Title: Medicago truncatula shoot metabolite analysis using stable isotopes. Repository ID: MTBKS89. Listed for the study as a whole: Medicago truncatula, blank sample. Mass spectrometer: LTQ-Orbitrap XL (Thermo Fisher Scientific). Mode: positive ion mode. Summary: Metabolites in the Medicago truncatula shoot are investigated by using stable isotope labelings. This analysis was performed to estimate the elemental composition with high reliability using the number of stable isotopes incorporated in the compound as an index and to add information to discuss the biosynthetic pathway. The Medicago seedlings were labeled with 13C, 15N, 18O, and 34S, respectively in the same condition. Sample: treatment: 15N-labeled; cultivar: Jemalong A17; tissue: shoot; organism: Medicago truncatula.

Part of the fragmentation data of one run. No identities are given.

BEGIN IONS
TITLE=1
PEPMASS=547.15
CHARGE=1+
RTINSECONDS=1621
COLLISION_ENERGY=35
177.14 6
257.16 7
273.17 5
299.16 68
301.18 100
529.01 6
END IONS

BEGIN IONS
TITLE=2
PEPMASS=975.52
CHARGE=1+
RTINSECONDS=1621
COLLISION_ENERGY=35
333.47 7
339.15 8
389.62 6
407.78 9
437.46 34
455.26 28
461.08 5
473.03 11
473.67 17
520.96 6
543.71 8
565.33 16
613.16 16
616.54 11
619.32 9
630.64 6
631.32 22
633.39 15
634.35 23
637.05 10
648.92 25
655.59 8
666.35 6
748.50 6
775.48 10
788.29 6
795.31 6
807.55 5
810.25 6
813.37 34
829.17 100
833.37 9
914.46 8
931.13 29
943.31 10
957.37 33
END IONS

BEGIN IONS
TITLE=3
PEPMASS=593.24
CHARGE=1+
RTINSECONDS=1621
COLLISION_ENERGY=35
271.18 8
299.13 18
315.22 33
317.25 14
358.18 14
444.07 27
461.19 12
491.30 14
505.29 45
535.26 100
END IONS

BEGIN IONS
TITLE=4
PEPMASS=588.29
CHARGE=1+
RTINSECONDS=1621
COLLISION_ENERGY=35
194.93 6
230.91 12
232.10 4
237.09 10
238.13 7
247.16 6
248.49 5
249.12 9
255.10 7
275.43 11
276.14 8
277.06 10
315.04 22
316.16 20
333.98 7
341.16 9
342.12 6
351.02 9
352.14 6
359.02 39
360.11 34
369.30 4
376.99 37
378.13 45
394.34 5
395.07 39
395.94 46
482.08 5
501.14 18
503.27 7
527.24 16
543.17 6
544.18 7
545.22 54
571.14 100
572.02 7
END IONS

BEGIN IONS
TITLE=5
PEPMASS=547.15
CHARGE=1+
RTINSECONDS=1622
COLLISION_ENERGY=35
257.14 6
273.13 5
299.17 67
300.40 15
301.23 100
302.21 13
529.10 6
END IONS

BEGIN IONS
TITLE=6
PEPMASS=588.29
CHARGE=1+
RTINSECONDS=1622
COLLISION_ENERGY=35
195.20 7
213.02 8
230.97 19
237.08 17
249.03 26
255.13 13
275.34 14
276.09 12
276.93 7
281.22 6
299.08 7
315.18 31
317.03 7
333.11 9
340.61 6
341.25 11
350.97 19
358.40 9
359.17 85
368.50 6
369.16 8
376.29 10
377.05 81
395.04 100
424.60 6
442.13 5
463.09 6
480.93 12
500.08 20
514.84 5
525.27 7
526.26 10
543.29 18
544.25 33
569.18 33
570.30 71
END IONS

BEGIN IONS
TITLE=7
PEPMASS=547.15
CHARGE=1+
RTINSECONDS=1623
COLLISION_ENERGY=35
177.03 5
257.20 5
258.20 6
274.19 5
299.17 42
300.14 72
301.28 60
302.19 100
380.33 6
484.23 6
512.14 5
530.17 12
END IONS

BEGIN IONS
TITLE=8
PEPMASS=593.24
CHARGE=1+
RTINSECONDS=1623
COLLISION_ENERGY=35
255.38 5
271.13 9
299.16 19
315.16 29
317.14 11
358.01 13
444.25 24
461.31 14
491.42 14
505.30 47
535.29 100
END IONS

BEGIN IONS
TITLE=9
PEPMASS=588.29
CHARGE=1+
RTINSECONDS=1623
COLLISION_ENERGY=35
195.27 6
212.86 5
231.08 13
232.05 7
237.17 8
238.20 5
248.21 4
249.08 16
255.10 6
275.91 15
276.97 14
315.15 22
316.17 11
317.16 7
318.00 6
319.15 5
341.27 10
342.22 12
343.34 4
351.02 9
351.96 8
359.05 52
360.15 35
368.67 7
376.89 35
378.03 46
394.91 60
395.95 44
443.14 7
463.58 6
500.44 7
501.16 14
527.27 18
545.22 70
571.18 100
572.04 9
END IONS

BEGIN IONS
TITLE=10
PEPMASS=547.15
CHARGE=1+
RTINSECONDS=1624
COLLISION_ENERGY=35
257.22 6
299.16 70
300.11 11
301.15 100
302.19 15
529.07 6
END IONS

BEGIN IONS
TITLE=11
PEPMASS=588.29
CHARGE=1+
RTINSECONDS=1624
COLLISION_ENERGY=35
195.08 8
201.05 5
213.15 11
231.07 23
233.14 6
237.05 13
247.00 7
249.04 22
255.06 9
275.25 13
276.10 15
277.20 6
281.26 6
299.13 7
315.11 40
322.97 6
333.02 7
340.52 8
341.22 20
351.11 21
359.07 94
368.97 11
376.98 100
394.38 16
395.05 95
442.18 5
445.05 6
480.88 11
500.08 22
502.32 5
525.30 10
526.36 10
543.23 38
544.21 55
569.26 50
570.37 93
END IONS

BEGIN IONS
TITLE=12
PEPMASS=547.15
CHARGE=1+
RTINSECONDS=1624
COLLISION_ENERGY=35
177.03 6
257.16 5
258.20 7
274.22 5
299.16 38
300.23 75
301.30 68
302.19 100
314.26 4
380.29 7
462.26 4
484.23 5
512.28 4
530.20 14
END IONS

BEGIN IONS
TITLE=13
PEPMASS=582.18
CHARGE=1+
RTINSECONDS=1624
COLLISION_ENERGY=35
228.74 4
340.19 6
450.28 7
480.38 4
494.28 5
522.56 4
524.48 6
538.06 8
546.51 11
547.19 100
549.68 5
550.35 5
563.41 7
564.27 14
END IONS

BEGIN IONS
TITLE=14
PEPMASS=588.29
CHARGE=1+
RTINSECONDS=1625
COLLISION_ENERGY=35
231.16 6
232.16 5
237.18 5
248.95 8
250.03 5
275.34 8
276.18 6
277.02 5
315.16 10
316.13 18
341.07 11
351.60 9
359.12 20
360.12 28
377.04 26
378.12 26
395.07 29
396.05 30
443.34 5
463.90 4
501.05 10
503.26 5
527.33 14
543.39 7
544.55 9
545.30 66
557.26 5
571.20 100
571.98 5
END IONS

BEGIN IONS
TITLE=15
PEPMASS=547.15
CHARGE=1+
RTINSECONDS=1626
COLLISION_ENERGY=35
177.14 4
257.18 6
299.16 65
300.27 13
301.19 100
302.21 12
529.05 6
END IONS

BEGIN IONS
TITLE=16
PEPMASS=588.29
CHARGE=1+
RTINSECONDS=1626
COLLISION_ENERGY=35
195.22 4
213.14 8
231.08 22
237.04 16
247.15 5
248.97 30
254.97 12
273.08 5
275.12 11
275.94 15
277.02 5
299.12 5
315.10 38
317.04 10
322.58 6
323.20 7
333.07 8
341.09 13
350.92 17
359.01 91
368.97 14
376.99 92
394.30 8
395.00 100
427.26 4
442.05 5
445.09 6
480.91 8
500.05 22
525.23 9
526.26 14
543.21 37
544.30 71
569.17 43
570.20 99
571.17 6
END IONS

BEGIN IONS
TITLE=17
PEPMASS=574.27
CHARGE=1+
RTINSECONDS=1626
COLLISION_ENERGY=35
177.00 14
195.20 10
201.16 22
219.10 10
223.13 4
229.09 7
231.17 23
241.09 5
247.09 35
248.93 81
275.11 13
275.88 24
277.04 12
292.88 4
299.13 11
301.11 9
304.81 12
316.53 7
317.15 18
327.20 26
333.13 22
334.97 6
345.07 94
350.99 100
362.93 27
368.96 60
376.85 67
381.02 45
407.00 5
424.10 12
424.82 18
442.12 12
486.00 39
529.23 5
530.34 5
542.23 5
END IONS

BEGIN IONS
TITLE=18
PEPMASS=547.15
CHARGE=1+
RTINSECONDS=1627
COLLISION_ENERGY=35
257.12 6
258.15 6
274.14 4
299.25 41
300.18 69
301.18 51
302.21 100
380.28 5
484.32 5
512.23 5
530.07 11
END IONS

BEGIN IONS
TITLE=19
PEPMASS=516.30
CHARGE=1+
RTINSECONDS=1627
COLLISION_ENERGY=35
162.92 7
198.96 7
204.94 11
216.94 8
219.12 5
223.14 8
240.52 5
241.15 10
258.49 6
259.12 43
276.52 11
277.27 36
294.89 100
328.09 32
349.91 10
408.03 5
408.82 37
428.09 9
497.51 5
498.29 11
END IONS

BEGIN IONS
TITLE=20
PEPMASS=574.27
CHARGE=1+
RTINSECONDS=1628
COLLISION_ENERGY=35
176.99 14
195.23 12
201.12 18
219.07 8
231.02 20
241.11 7
247.10 34
248.92 92
275.10 19
275.88 26
276.99 9
281.18 7
293.07 8
299.06 12
304.85 15
316.93 16
327.19 27
333.00 22
335.02 9
345.12 100
350.28 10
350.91 98
363.06 24
368.85 64
376.44 8
377.05 63
381.01 53
387.34 9
406.98 10
424.03 16
424.78 31
433.58 15
442.21 13
448.94 6
486.19 30
555.25 10
END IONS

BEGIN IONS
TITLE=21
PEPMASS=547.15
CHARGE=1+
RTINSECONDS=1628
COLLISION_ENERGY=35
177.11 4
257.18 7
273.19 4
299.19 68
301.13 100
529.08 7
END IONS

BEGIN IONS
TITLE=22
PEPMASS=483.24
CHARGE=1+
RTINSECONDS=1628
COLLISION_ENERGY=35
187.15 5
230.95 20
233.27 7
237.36 7
247.31 4
249.08 12
303.10 37
325.24 5
371.22 5
391.37 5
393.03 5
407.28 13
409.42 9
419.39 21
421.37 7
425.27 5
435.36 5
437.27 93
439.40 19
447.31 20
452.69 5
453.32 52
455.38 14
465.26 100
END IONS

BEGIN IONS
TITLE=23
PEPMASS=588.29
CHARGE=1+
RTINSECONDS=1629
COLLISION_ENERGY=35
177.23 5
231.02 35
232.95 6
237.09 19
247.19 8
248.57 10
249.22 30
255.20 10
275.17 12
276.00 12
277.21 8
299.08 7
315.17 42
316.87 6
322.82 10
333.20 5
334.95 5
341.11 18
350.49 10
351.20 11
359.07 85
369.01 7
377.00 87
386.18 7
394.95 100
422.06 5
442.45 5
480.94 9
500.19 18
502.41 5
514.89 5
526.32 17
542.98 6
544.36 52
556.18 12
570.29 93
END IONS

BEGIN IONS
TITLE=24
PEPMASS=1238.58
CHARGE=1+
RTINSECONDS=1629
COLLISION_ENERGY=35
457.28 100
502.87 27
549.37 16
567.30 9
588.85 7
603.16 21
615.08 6
637.81 7
642.74 11
649.15 10
678.75 14
764.55 8
765.96 12
781.01 18
795.22 12
802.26 27
810.81 13
823.29 11
824.97 28
839.49 9
894.25 12
899.03 13
984.84 5
1010.39 6
1027.61 16
1042.81 11
1087.77 13
1088.50 16
1098.59 8
1103.53 6
1193.24 27
1194.13 22
1201.47 7
1205.92 6
1219.60 9
1220.43 13
END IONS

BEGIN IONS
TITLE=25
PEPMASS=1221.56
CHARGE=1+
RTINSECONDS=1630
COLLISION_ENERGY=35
457.37 5
467.30 4
503.14 11
579.31 4
612.67 7
649.26 11
679.18 5
731.84 5
766.07 16
778.16 6
824.70 10
865.91 5
877.99 32
879.19 6
880.27 7
882.29 5
890.26 11
927.88 5
933.31 5
957.94 7
978.26 15
989.94 49
991.00 17
1051.29 5
1058.31 8
1070.23 7
1089.99 100
1091.02 20
1113.41 5
1143.51 8
1157.22 20
1175.63 6
1176.65 5
END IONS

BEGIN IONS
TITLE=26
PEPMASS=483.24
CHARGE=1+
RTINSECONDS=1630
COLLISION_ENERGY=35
145.14 9
147.17 5
159.09 6
187.27 6
217.27 9
231.04 54
235.21 13
248.39 6
249.14 34
303.11 100
309.37 5
320.80 14
325.23 6
335.21 10
337.13 5
339.16 6
371.14 5
379.47 6
391.48 5
392.58 17
395.37 6
407.26 16
409.24 8
419.32 21
421.43 9
425.10 6
436.86 13
437.47 73
439.44 19
447.33 14
451.40 5
452.65 5
453.36 36
455.33 13
464.73 10
465.40 96
END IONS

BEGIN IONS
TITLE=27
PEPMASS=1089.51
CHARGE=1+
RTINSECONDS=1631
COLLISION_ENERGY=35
620.07 44
631.50 30
701.59 100
731.33 12
763.34 66
817.08 15
899.14 13
951.74 48
999.62 9
1013.42 28
1043.42 50
1044.64 61
1054.31 56
END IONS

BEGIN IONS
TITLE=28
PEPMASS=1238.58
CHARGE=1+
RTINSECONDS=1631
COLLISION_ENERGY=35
393.54 8
439.30 20
441.48 6
457.33 100
467.22 17
503.25 44
567.36 47
581.11 14
585.24 10
602.77 17
612.89 49
633.17 23
635.28 13
649.24 44
661.03 15
679.07 11
681.48 6
725.30 14
732.38 13
781.38 29
793.36 5
824.65 45
828.76 10
838.19 11
874.03 10
900.61 16
920.84 13
945.21 7
956.79 15
1026.46 13
1047.29 16
1088.35 14
1092.21 16
1147.38 10
1193.64 38
1219.50 21
END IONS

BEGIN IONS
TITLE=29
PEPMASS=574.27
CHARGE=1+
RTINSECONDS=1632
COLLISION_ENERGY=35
177.10 8
195.13 10
201.07 21
231.15 19
241.05 6
247.03 37
248.33 14
249.12 80
275.32 19
276.07 27
277.06 13
281.27 8
292.99 8
299.00 10
301.23 6
304.78 11
316.91 26
327.06 32
333.16 24
334.65 10
345.10 91
350.89 100
362.95 28
368.37 13
368.98 48
376.88 69
380.36 13
381.03 37
387.35 6
423.84 10
424.72 32
441.95 9
449.24 6
486.07 45
555.58 6
556.23 10
END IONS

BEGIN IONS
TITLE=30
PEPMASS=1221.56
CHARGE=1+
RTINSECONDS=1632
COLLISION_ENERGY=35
457.29 5
649.08 5
666.13 10
746.06 8
758.20 6
778.02 7
825.11 8
858.89 5
866.00 13
878.12 16
879.29 7
890.03 16
916.95 6
970.17 6
977.90 29
978.83 5
985.93 5
990.09 47
991.03 15
1078.42 6
1089.86 100
1091.07 13
1156.96 4
1202.83 5
1221.94 17
END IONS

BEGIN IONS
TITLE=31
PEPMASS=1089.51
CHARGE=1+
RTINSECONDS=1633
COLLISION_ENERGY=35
361.34 6
482.05 24
650.15 30
703.11 17
750.28 38
785.58 33
981.17 43
984.00 20
1002.62 30
1027.33 16
1042.57 26
1045.49 28
1046.67 100
1071.66 29
END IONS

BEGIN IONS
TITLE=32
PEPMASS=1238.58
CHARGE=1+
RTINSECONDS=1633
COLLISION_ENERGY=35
375.53 9
392.15 15
403.62 8
431.30 14
455.09 14
457.34 100
463.54 16
481.46 13
502.88 66
603.29 20
607.59 23
610.11 13
612.61 10
614.13 24
615.03 10
617.46 20
648.83 69
649.62 20
681.62 9
727.20 37
734.92 12
736.06 10
744.42 11
781.05 18
789.10 27
824.96 51
885.26 12
912.32 16
929.60 17
957.10 17
1043.70 12
1046.66 19
1176.97 8
1193.46 28
1194.67 8
1219.46 16
END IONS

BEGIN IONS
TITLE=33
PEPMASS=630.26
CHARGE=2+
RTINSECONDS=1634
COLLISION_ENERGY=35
388.14 7
421.40 9
423.31 9
467.22 16
476.27 11
489.41 19
497.34 29
498.32 26
502.25 8
511.31 8
519.22 66
524.29 6
533.41 32
541.17 6
542.25 100
546.25 6
550.17 5
555.38 23
564.30 93
581.23 7
585.54 7
607.29 16
612.39 13
616.22 14
621.27 6
643.17 9
699.28 6
715.18 9
717.25 11
739.04 5
757.17 25
775.17 40
849.13 16
867.16 8
1109.37 5
1127.37 90
END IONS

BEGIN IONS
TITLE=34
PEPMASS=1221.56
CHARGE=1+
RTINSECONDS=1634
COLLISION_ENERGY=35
553.94 5
766.10 9
778.46 4
866.08 7
870.98 4
878.01 23
889.94 12
959.62 8
977.98 25
979.26 10
990.06 57
990.91 16
1045.37 4
1085.28 17
1090.04 100
1091.11 24
END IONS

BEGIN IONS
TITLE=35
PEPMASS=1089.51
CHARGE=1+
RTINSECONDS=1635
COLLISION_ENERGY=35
395.43 15
439.32 14
456.42 26
457.33 100
485.04 20
503.00 18
533.41 12
588.64 23
602.64 18
603.43 16
613.74 16
615.40 20
619.90 15
632.55 12
648.48 12
649.31 23
666.20 12
678.65 51
719.46 18
723.44 16
781.08 12
824.91 40
924.64 13
930.50 12
959.33 13
998.18 19
1000.96 19
1025.60 24
1043.28 46
1051.41 31
1052.58 18
1055.17 22
1058.43 20
1069.59 16
1071.24 52
1072.23 11
END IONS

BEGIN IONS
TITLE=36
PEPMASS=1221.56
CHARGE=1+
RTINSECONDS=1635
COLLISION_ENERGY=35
589.35 7
641.80 5
655.23 4
665.91 5
666.91 10
746.05 8
766.07 9
778.18 13
878.00 14
879.11 9
890.00 18
978.02 31
979.18 8
990.14 74
1009.14 4
1069.92 8
1090.09 100
1109.62 6
1189.32 7
END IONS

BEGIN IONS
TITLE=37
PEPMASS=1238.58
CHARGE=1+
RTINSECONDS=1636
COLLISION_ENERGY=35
438.43 10
456.97 100
457.63 45
483.87 17
503.31 32
567.31 13
595.06 33
600.58 11
603.21 11
612.82 18
614.94 23
631.61 10
634.57 14
645.03 8
648.99 79
657.44 16
681.39 19
780.56 23
789.24 14
807.03 10
809.96 18
824.56 14
825.16 16
881.45 13
899.55 29
905.19 28
1037.33 8
1043.22 8
1069.61 16
1088.27 16
1193.64 26
1194.73 13
1206.30 10
1214.53 9
1220.53 15
1229.47 28
END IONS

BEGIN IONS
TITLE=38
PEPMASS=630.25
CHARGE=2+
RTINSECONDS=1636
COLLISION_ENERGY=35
379.32 5
421.46 9
423.39 6
467.27 20
476.29 13
489.22 21
497.41 31
498.35 24
502.42 6
511.31 7
519.27 78
520.27 6
524.26 8
533.24 30
542.11 100
546.31 9
555.26 23
564.26 92
565.01 6
581.13 9
585.50 7
599.14 7
607.20 17
608.22 6
612.33 14
616.20 15
643.20 10
699.33 5
715.18 10
717.29 17
757.09 26
775.14 39
793.06 5
849.18 17
867.13 7
1127.34 95
END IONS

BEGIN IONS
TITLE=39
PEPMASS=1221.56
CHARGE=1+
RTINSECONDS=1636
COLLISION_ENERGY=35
452.45 5
765.98 6
767.15 9
778.12 19
870.13 5
878.14 16
890.15 9
958.04 6
958.68 5
970.07 4
977.98 24
979.03 7
989.99 27
991.02 5
1012.31 4
1090.04 100
1091.03 23
1178.85 4
1205.65 6
END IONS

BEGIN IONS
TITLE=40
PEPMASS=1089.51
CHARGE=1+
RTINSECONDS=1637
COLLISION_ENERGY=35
457.13 74
527.46 19
603.37 24
605.26 20
631.22 18
633.04 19
649.09 83
662.54 24
677.50 21
679.04 52
787.29 19
807.98 25
811.51 19
824.67 91
839.46 18
863.53 22
900.58 37
914.83 18
934.13 21
937.53 18
942.98 18
950.56 22
956.49 53
977.22 18
1000.37 19
1025.48 37
1041.53 23
1043.52 68
1044.80 100
1045.86 23
1053.11 18
1055.49 32
1068.87 19
1070.61 25
1071.79 22
1074.69 24
END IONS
